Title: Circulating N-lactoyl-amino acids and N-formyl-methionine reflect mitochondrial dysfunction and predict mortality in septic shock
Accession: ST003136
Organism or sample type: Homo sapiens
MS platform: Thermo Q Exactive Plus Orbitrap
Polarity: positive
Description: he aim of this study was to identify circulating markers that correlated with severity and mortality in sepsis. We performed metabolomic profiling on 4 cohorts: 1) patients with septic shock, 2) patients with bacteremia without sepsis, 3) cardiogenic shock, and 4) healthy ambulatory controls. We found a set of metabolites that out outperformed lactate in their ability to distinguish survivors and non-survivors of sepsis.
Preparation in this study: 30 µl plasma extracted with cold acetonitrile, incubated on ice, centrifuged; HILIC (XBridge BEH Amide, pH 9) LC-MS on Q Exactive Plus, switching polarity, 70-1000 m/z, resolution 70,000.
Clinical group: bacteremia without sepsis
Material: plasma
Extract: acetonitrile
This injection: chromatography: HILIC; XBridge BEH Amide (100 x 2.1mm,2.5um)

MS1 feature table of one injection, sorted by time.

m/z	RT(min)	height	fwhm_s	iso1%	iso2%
426.801	6.55	1.4e5	7	-	-
133.061	6.55	1.4e5	22	-	-
217.082	6.55	1.3e5	5	-	-
158.912	6.55	1.1e5	7	-	-
309.129	6.55	1.1e5	7	-	-
205.118	6.55	1.1e5	17	-	-
240.906	6.55	9.9e4	5	-	-
622.735	6.55	9.7e4	5	-	-
384.832	6.55	7.8e4	5	-	-
238.092	6.55	7.8e4	7	-	-
413.034	6.55	7.6e4	6	-	-
546.750	6.55	7.0e4	5	-	-
375.187	6.55	6.9e4	6	-	-
497.095	6.55	6.8e4	5	-	-
213.087	6.55	6.7e4	5	-	-
137.071	6.55	6.5e4	18	-	-
274.092	6.55	4.8e4	6	-	-
439.983	6.55	4.7e4	6	-	-
217.107	6.55	4.0e4	17	-	-
292.102	6.55	3.9e4	5	-	-
240.099	6.55	3.7e4	11	-	-
103.050	6.55	3.4e4	15	-	-
554.965	6.55	3.4e4	5	-	-
230.115	6.55	3.3e4	6	-	-
142.061	6.55	3.1e4	12	-	-
284.870	6.57	6.3e5	7	-	-
143.118	6.57	4.4e5	10	7	-
306.851	6.57	3.6e5	7	-	-
74.096	6.57	3.5e5	35	-	-
75.055	6.57	2.8e5	16	-	-
135.096	6.57	2.6e5	16	-	-
104.071	6.57	2.1e5	20	-	-
100.112	6.57	2.1e5	18	-	-
132.077	6.57	1.8e5	16	-	-
278.862	6.57	1.6e5	6	-	-
524.768	6.57	1.3e5	5	-	-
106.050	6.57	1.3e5	15	-	-
231.097	6.57	1.0e5	6	-	-
214.032	6.57	9.7e4	6	-	-
171.076	6.57	9.6e4	18	-	-
257.932	6.57	9.4e4	5	-	-
166.916	6.57	9.0e4	7	-	-
388.854	6.57	9.0e4	7	-	-
300.843	6.57	8.8e4	7	-	-
398.811	6.57	8.6e4	5	-	-
448.782	6.57	8.0e4	6	-	-
644.717	6.57	7.3e4	5	-	-
126.066	6.57	6.4e4	21	-	-
363.223	6.57	6.2e4	7	-	-
568.732	6.57	5.5e4	5	-	-
138.066	6.57	5.4e4	18	-	-
99.067	6.57	5.4e4	16	-	-
286.865	6.57	5.1e4	5	-	-
98.071	6.57	4.9e4	17	-	-
759.572	6.57	4.4e4	15	-	-
442.774	6.57	4.4e4	5	-	-
89.035	6.57	4.3e4	10	-	-
420.792	6.57	4.1e4	5	-	-
154.061	6.57	3.7e4	12	-	-
428.847	6.57	3.6e4	6	-	-
250.987	6.57	3.3e4	6	-	-
314.146	6.57	3.1e4	18	-	-
180.894	6.59	1.7e5	10	-	-
346.844	6.59	7.8e4	7	-	-
478.980	6.59	6.8e4	7	-	-
322.825	6.59	5.9e4	7	-	-
122.081	6.61	6.5e5	18	-	-
180.088	6.61	2.5e5	6	-	-
328.926	6.61	8.7e4	9	-	-
220.887	6.61	4.1e4	7	-	-
286.858	6.61	3.4e4	7	-	-
286.140	6.63	1.1e5	9	-	-
96.044	6.63	7.2e4	21	-	-
131.118	6.63	4.0e4	18	-	-
117.074	6.63	3.2e4	16	-	-
159.076	6.65	8.5e5	5	-	-
351.158	6.65	5.2e5	5	-	-
101.071	6.65	2.9e5	9	-	-
127.050	6.65	1.7e5	19	-	-
365.173	6.65	1.7e5	6	-	-
88.039	6.65	1.2e5	18	-	-
349.017	6.67	8.8e5	19	-	-
143.081	6.67	7.9e5	7	-	-
80.049	6.67	4.9e5	25	-	-
75.947	6.67	3.7e5	10	-	-
191.102	6.67	3.7e5	19	-	-
78.768	6.67	3.1e5	13	-	-
236.089	6.67	2.4e5	8	-	-
205.082	6.67	2.2e5	8	-	-
72.081	6.67	1.6e5	75	-	-
145.097	6.67	1.5e5	16	-	-
915.226	6.69	6.6e5	5	-	-
429.012	6.69	3.2e5	9	-	-
77.800	6.69	2.9e5	6	-	-
217.082	6.69	2.4e5	10	-	-
975.153	6.69	1.7e5	13	-	-
70.065	6.69	1.3e5	5	-	-
565.129	6.69	1.3e5	7	-	-
88.039	6.71	7.8e5	7	-	-
332.056	6.71	7.0e5	15	-	-
86.060	6.71	6.7e5	8	-	-
328.081	6.71	6.2e5	7	-	-
627.127	6.71	4.7e5	6	-	-
83.060	6.71	4.5e5	23	-	-
376.063	6.71	4.4e5	8	-	-
146.044	6.71	3.4e5	8	-	-
676.046	6.71	3.2e5	8	-	-
134.045	6.71	3.1e5	9	-	-
503.545	6.71	2.9e5	3	-	-
515.036	6.71	2.5e5	5	-	-
73.563	6.71	2.1e5	5	-	-
176.055	6.71	1.9e5	9	-	-
73.524	6.71	1.8e5	7	-	-
85.076	6.71	1.8e5	13	-	-
113.071	6.71	1.7e5	19	-	-
266.081	6.71	1.6e5	7	-	-
81.045	6.71	1.3e5	124	-	-
101.047	6.71	9.4e4	7	-	-
507.054	6.73	8.7e5	7	-	-
498.060	6.73	7.1e5	5	-	-
166.026	6.73	6.3e5	7	-	-
826.101	6.73	5.4e5	5	-	-
339.035	6.73	5.3e5	7	-	-
175.031	6.73	4.0e5	7	-	-
82.759	6.73	3.8e5	7	-	-
369.000	6.73	3.5e5	13	-	-
390.082	6.73	3.4e5	7	-	-
74.060	6.73	3.0e5	8	-	-
140.001	6.73	3.0e5	8	-	-
310.070	6.73	3.0e5	7	-	-
507.556	6.73	2.5e5	5	-	-
70.065	6.73	1.7e5	7	-	-
75.945	6.73	1.5e5	9	-	-
181.028	6.73	1.2e5	13	-	-
307.113	6.75	3.1e5	6	-	-
351.013	6.75	2.7e5	18	-	-
683.063	6.77	5.2e5	13	-	-
347.014	6.77	2.7e5	19	-	-
315.050	6.77	2.3e5	7	-	-
357.019	6.77	1.4e5	7	-	-
175.071	6.77	7.7e4	12	-	-
74.060	6.79	2.0e5	80	-	-
429.023	6.79	1.6e5	7	-	-
166.086	6.81	1.1e5	12	-	-
229.118	6.81	7.4e4	11	-	-
160.133	6.81	6.2e4	17	-	-
315.044	6.83	1.7e5	5	-	-
124.036	6.83	1.2e5	9	-	-
407.213	6.83	1.1e5	5	-	-
315.120	6.83	1.0e5	5	-	-
182.081	6.83	7.5e4	13	-	-
419.177	6.83	6.8e4	8	-	-
120.011	6.83	5.4e4	38	-	-
309.093	6.83	5.4e4	5	-	-
346.131	6.83	4.6e4	8	-	-
126.091	6.83	4.3e4	15	-	-
312.156	6.83	4.0e4	11	-	-
375.008	6.85	7.6e5	13	11	-
162.112	6.85	4.8e5	27	9	-
118.123	6.85	4.2e5	76	-	-
393.057	6.85	3.1e5	7	-	-
317.056	6.85	2.9e5	289	11	-
667.099	6.85	2.5e5	10	25	-
315.110	6.85	2.2e5	7	-	-
120.065	6.85	1.6e5	21	-	-
705.045	6.85	1.5e5	8	-	-
629.152	6.85	1.4e5	7	-	-
344.014	6.85	1.3e5	15	-	-
451.203	6.85	1.2e5	7	-	-
758.568	6.85	1.1e5	11	41	-
148.060	6.85	9.7e4	13	-	-
256.300	6.85	9.6e4	220	-	-
204.123	6.85	8.6e4	7	-	-
171.076	6.85	8.3e4	20	-	-
302.020	6.85	7.5e4	13	-	-
204.098	6.85	7.0e4	12	-	-
711.063	6.85	6.7e4	11	-	-
263.088	6.85	6.5e4	4	-	-
133.061	6.85	6.4e4	42	-	-
408.179	6.85	5.9e4	11	-	-
364.141	6.85	5.1e4	7	-	-
997.134	6.85	4.9e4	7	-	-
355.113	6.85	4.8e4	5	-	-
180.087	6.85	4.6e4	20	-	-
435.028	6.85	4.5e4	14	-	-
147.022	6.85	4.3e4	16	-	-
330.098	6.85	4.2e4	40	-	-
329.096	6.85	3.8e4	6	-	-
288.004	6.85	3.5e4	17	-	-
264.119	6.85	3.2e4	12	-	-
124.087	6.86	2.1e5	68	-	-
689.081	6.86	1.4e5	7	-	-
86.096	6.86	1.4e5	69	-	-
403.084	6.86	1.1e5	7	-	-
73.076	6.86	9.8e4	81	-	-
119.090	6.86	8.7e4	455	-	-
390.982	6.86	8.4e4	16	-	-
457.009	6.86	7.4e4	14	-	-
145.061	6.86	7.3e4	7	-	-
158.092	6.86	6.3e4	5	-	-
727.028	6.86	6.3e4	10	-	-
104.107	6.86	6.0e4	43	-	-
120.081	6.86	5.7e4	11	-	-
71.060	6.86	5.6e4	7	-	-
651.135	6.86	5.4e4	14	-	-
130.069	6.86	4.3e4	26	-	-
310.131	6.86	4.1e4	9	-	-
336.139	6.86	4.1e4	8	-	-
806.567	6.86	3.9e4	7	-	-
82.052	6.86	3.8e4	54	-	-
337.061	6.88	8.9e5	19	12	-
177.087	6.88	6.9e5	17	6	-
88.076	6.88	6.5e5	16	-	-
473.148	6.88	2.8e5	5	-	-
396.990	6.88	1.9e5	17	-	-
132.102	6.88	1.7e5	51	-	-
351.212	6.88	1.5e5	6	-	-
337.143	6.88	1.4e5	18	-	-
451.167	6.88	1.3e5	6	-	-
157.061	6.88	1.3e5	42	-	-
328.198	6.88	7.9e4	5	-	-
109.060	6.88	7.7e4	25	-	-
370.999	6.88	7.3e4	20	-	-
409.103	6.88	6.9e4	6	-	-
198.037	6.88	6.4e4	8	-	-
153.158	6.88	6.2e4	28	-	-
324.148	6.88	4.5e4	17	-	-
286.103	6.88	4.2e4	14	-	-
194.102	6.88	4.1e4	78	-	-
351.188	6.88	4.0e4	5	-	-
334.137	6.88	3.4e4	36	-	-
174.087	6.88	3.3e4	25	-	-
257.074	6.91	4.5e5	10	10	-
132.077	6.91	1.3e5	30	-	-
357.232	6.91	1.2e5	6	-	-
161.038	6.91	9.1e4	10	-	-
211.069	6.91	7.5e4	16	-	-
478.992	6.91	6.5e4	17	-	-
227.064	6.91	6.0e4	11	-	-
273.048	6.91	5.9e4	7	-	-
318.129	6.91	5.4e4	19	-	-
277.139	6.91	5.4e4	13	-	-
146.117	6.91	5.2e4	65	-	-
263.056	6.91	5.1e4	31	-	-
412.964	6.91	4.7e4	19	-	-
472.985	6.91	4.6e4	67	-	-
386.124	6.91	4.4e4	68	-	-
782.568	6.91	4.4e4	10	-	-
392.981	6.91	3.6e4	51	-	-
156.082	6.91	3.5e4	29	-	-
342.188	6.93	2.8e5	6	-	-
320.034	6.93	1.1e5	11	-	-
336.008	6.93	1.1e5	9	-	-
304.039	6.93	9.4e4	10	-	-
450.158	6.93	8.1e4	6	-	-
232.140	6.93	7.1e4	8	-	-
261.077	6.93	4.5e4	27	-	-
320.013	6.93	4.5e4	8	-	-
436.983	6.93	4.4e4	15	-	-
156.070	6.93	4.4e4	15	-	-
129.102	6.95	3.8e5	9	-	-
522.202	6.95	5.1e4	9	-	-
316.068	6.95	4.3e4	13	-	-
283.159	6.95	3.5e4	5	-	-
331.147	6.97	5.6e5	10	16	-
359.043	6.97	3.7e5	32	11	-
104.992	6.97	3.2e5	79	-	-
347.121	6.97	2.8e5	10	11	-
114.066	6.97	2.4e5	84	-	-
353.141	6.97	1.8e5	10	-	-
317.132	6.97	1.8e5	8	-	-
135.096	6.97	1.6e5	34	-	-
381.025	6.97	1.6e5	36	-	-
300.167	6.97	1.4e5	10	-	-
527.158	6.97	9.2e4	8	-	-
137.071	6.97	5.9e4	75	-	-
403.007	6.97	5.4e4	44	-	-
203.053	6.97	5.1e4	61	-	-
339.126	6.97	4.9e4	6	-	-
262.081	6.97	4.9e4	20	-	-
543.131	6.97	4.7e4	5	-	-
350.228	6.97	3.7e4	6	-	-
356.249	6.97	3.3e4	5	-	-
169.058	6.99	2.5e5	27	-	-
323.152	6.99	1.2e5	8	-	-
157.074	6.99	7.6e4	31	-	-
333.105	6.99	7.6e4	8	-	-
281.048	6.99	7.1e4	41	-	-
155.043	6.99	4.9e4	26	-	-
501.198	6.99	4.8e4	39	-	-
289.071	6.99	4.7e4	68	-	-
211.105	6.99	3.1e4	8	-	-
119.082	7.01	5.9e4	36	-	-
239.139	7.01	5.0e4	9	-	-
353.191	7.01	4.9e4	6	-	-
151.048	7.01	4.2e4	22	-	-
332.193	7.01	4.2e4	6	-	-
494.967	7.01	3.8e4	63	-	-
359.212	7.01	3.4e4	5	-	-
198.085	7.01	3.1e4	17	-	-
194.033	7.03	5.9e4	32	-	-
255.047	7.03	4.1e4	19	-	-
199.069	7.03	4.1e4	19	-	-
93.045	7.03	3.2e4	26	-	-
291.155	7.05	3.0e5	13	12	-
297.175	7.05	1.8e5	11	-	-
314.182	7.05	8.9e4	8	-	-
84.081	7.05	8.1e4	17	-	-
278.987	7.07	4.5e5	9	7	11
178.059	7.07	2.7e5	40	-	-
359.124	7.07	1.4e5	68	-	-
185.032	7.07	9.5e4	24	-	-
430.161	7.07	8.6e4	66	-	-
218.109	7.07	5.1e4	6	-	-
156.084	7.07	5.0e4	23	-	-
446.135	7.07	4.0e4	50	-	-
571.068	7.07	3.7e4	10	-	-
615.032	7.07	3.4e4	12	-	-
593.050	7.07	3.3e4	14	-	-
284.995	7.09	3.4e5	27	6	9
306.977	7.09	1.6e5	35	-	-
304.162	7.09	5.4e4	9	-	-
346.969	7.09	4.2e4	26	-	-
300.969	7.09	3.9e4	34	-	-
297.022	7.09	3.4e4	35	-	-
233.149	7.16	1.5e5	7	-	-
239.001	7.16	4.6e4	63	-	-
122.081	7.18	8.5e5	71	-	-
226.116	7.18	2.6e5	13	9	-
242.090	7.18	1.4e5	12	-	-
204.134	7.18	1.0e5	12	-	-
290.146	7.18	3.6e4	10	-	-
471.976	7.18	3.5e4	73	-	-
196.010	7.20	4.9e4	31	-	-
288.087	7.20	3.6e4	66	-	-
223.075	7.20	3.3e4	13	-	-
139.050	7.20	3.2e4	34	-	-
302.135	7.25	1.5e5	14	15	-
375.098	7.25	6.3e4	61	-	-
251.160	7.25	3.1e4	7	-	-
88.076	7.27	6.4e5	14	-	-
144.927	7.27	5.3e5	26	-	-
164.921	7.27	1.0e5	68	-	-
250.949	7.27	6.8e4	64	-	-
234.918	7.29	2.0e5	64	-	-
184.920	7.29	6.6e4	64	-	-
290.171	7.29	5.4e4	8	-	-
184.073	7.31	3.1e5	18	-	-
206.055	7.31	4.2e4	18	-	-
232.140	7.33	8.6e4	9	-	-
304.161	7.38	1.9e5	11	13	-
170.092	7.40	5.8e5	7	-	-
274.910	7.40	7.1e4	49	-	-
78.956	7.40	6.0e4	77	-	-
288.166	7.40	5.5e4	11	-	-
316.921	7.40	3.4e4	53	-	-
144.927	7.44	5.5e5	42	-	-
168.946	7.44	2.0e5	65	-	-
250.892	7.44	8.0e4	63	-	-
276.155	7.44	7.2e4	13	-	-
146.926	7.47	4.4e4	64	-	-
170.092	7.51	4.9e5	57	-	-
172.108	7.55	5.0e4	9	-	-
107.967	7.55	3.5e4	51	-	-
375.223	7.55	3.4e4	7	-	-
244.165	7.55	3.4e4	15	-	-
188.115	7.55	3.2e4	7	-	-
204.148	7.58	1.5e5	13	-	-
158.129	7.58	9.3e4	13	-	-
226.988	7.58	8.1e4	67	-	-
142.939	7.58	5.7e4	70	-	-
202.886	7.58	5.4e4	58	-	-
160.901	7.60	5.3e4	70	-	-
284.889	7.64	7.2e4	50	-	-
186.912	7.66	2.2e5	54	-	-
399.144	7.66	1.3e5	20	18	-
226.904	7.66	8.6e4	54	-	-
268.915	7.66	5.1e4	51	-	-
246.933	7.66	4.9e4	54	-	-
164.930	7.69	6.6e5	55	-	-
186.995	7.69	4.8e4	68	-	-
242.878	7.69	3.3e4	55	-	-
242.642	7.71	3.1e4	8	-	-
236.998	7.80	6.2e4	65	-	-
262.907	7.82	1.3e5	49	-	-
361.019	7.82	6.2e4	58	-	-
315.068	7.82	5.0e4	37	-	-
279.686	7.82	4.1e4	17	31	-
204.922	7.82	3.5e4	58	-	-
340.883	7.82	3.3e4	50	-	-
124.937	7.82	3.3e4	56	-	-
174.124	7.84	3.4e5	13	-	-
180.904	7.95	1.6e5	52	-	-
242.907	7.95	7.4e4	38	-	-
204.134	7.95	5.7e4	8	-	-
457.021	7.95	3.7e4	64	-	-
142.948	7.97	7.4e5	47	-	-
75.055	7.97	3.6e5	74	-	-
389.973	7.97	1.2e5	74	-	-
132.077	7.97	3.1e4	10	-	-
